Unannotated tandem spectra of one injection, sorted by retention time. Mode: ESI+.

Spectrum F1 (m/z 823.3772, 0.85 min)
Peak m/z	I(rel)
407.178	94
408.183	76
408.198	29
409.167	332
409.201	58
425.136	33
437.193	999
437.237	39
438.197	134
439.197	79
453.169	210
454.167	108
455.168	116
455.188	88
649.478	20
763.241	27
823.373	529

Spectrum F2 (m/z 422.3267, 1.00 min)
Peak m/z	I(rel)
85.030	52
175.018	87
175.033	21
227.039	39
231.082	30
269.126	21
293.036	120
349.096	873
405.160	891
422.327	999

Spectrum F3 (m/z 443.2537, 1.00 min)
Peak m/z	I(rel)
59.062	130
100.113	40
115.051	14
117.068	57
119.082	43
119.103	29
147.116	48
155.064	33
234.971	61
323.191	72
339.003	98
361.216	101
382.992	52
398.194	53
425.356	55
443.253	999

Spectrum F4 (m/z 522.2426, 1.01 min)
Peak m/z	I(rel)
88.118	44
105.070	172
119.044	106
260.991	63
265.108	190
337.021	78
337.056	43
385.164	107
393.075	54
393.092	235
399.141	31
420.921	48
449.148	999
449.184	74
505.228	598

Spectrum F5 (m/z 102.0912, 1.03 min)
Peak m/z	I(rel)
60.048	999
60.083	90
102.093	749

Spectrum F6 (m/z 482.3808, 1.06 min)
Peak m/z	I(rel)
67.066	34
81.072	30
86.097	27
95.084	41
100.111	84
125.002	24
143.085	25
184.073	999
205.156	37
279.236	86
283.176	20
287.237	20
291.236	42
313.257	21
314.132	21
315.235	32
321.234	21
331.269	24
383.326	60
387.325	67
401.343	116
409.056	48
409.114	24
411.329	211
419.339	31
419.366	24
422.128	25
422.217	55
429.337	322
447.094	32
447.338	145
447.357	241
464.304	88
465.205	26
465.362	350
482.378	46

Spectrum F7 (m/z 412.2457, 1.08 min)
Peak m/z	I(rel)
55.056	64
55.062	26
83.089	99
100.113	999
133.066	40
352.033	65
359.295	228
377.268	45
377.292	100
377.310	230
395.284	114
395.308	250
412.247	911

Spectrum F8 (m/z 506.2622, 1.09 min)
Peak m/z	I(rel)
86.099	32
104.109	102
162.949	35
184.072	117
295.988	23
353.168	26
383.969	67
425.346	14
444.038	57
447.183	101
447.206	96
471.350	210
488.368	15
489.356	126
506.261	999

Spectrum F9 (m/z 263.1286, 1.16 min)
Peak m/z	I(rel)
67.052	31
69.035	52
79.064	45
82.999	386
83.052	34
95.080	74
101.008	527
101.952	76
104.996	139
119.085	27
121.031	28
133.066	116
135.077	59
142.970	45
143.020	273
143.056	999
162.009	32
173.121	33
203.032	215
203.073	124
203.087	36
203.115	550
245.235	39
263.125	750

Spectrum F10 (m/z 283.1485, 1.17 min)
Peak m/z	I(rel)
96.950	72
102.967	380
102.978	119
114.961	999
140.049	104
157.032	147
162.987	243
163.026	299
165.006	150
171.021	260
171.028	153
223.082	87
227.084	375

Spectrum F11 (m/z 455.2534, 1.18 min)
Peak m/z	I(rel)
59.063	456
93.070	13
119.079	15
274.936	35
316.936	12
391.371	28
395.351	56
395.371	28
419.349	72
437.344	44
437.366	29
455.257	999

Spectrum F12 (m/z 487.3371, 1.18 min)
Peak m/z	I(rel)
118.923	113
119.107	85
153.131	32
177.162	103
281.249	304
406.372	104
434.368	323
434.385	81
452.375	110
470.396	365
487.342	999

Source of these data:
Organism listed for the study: Homo sapiens
Study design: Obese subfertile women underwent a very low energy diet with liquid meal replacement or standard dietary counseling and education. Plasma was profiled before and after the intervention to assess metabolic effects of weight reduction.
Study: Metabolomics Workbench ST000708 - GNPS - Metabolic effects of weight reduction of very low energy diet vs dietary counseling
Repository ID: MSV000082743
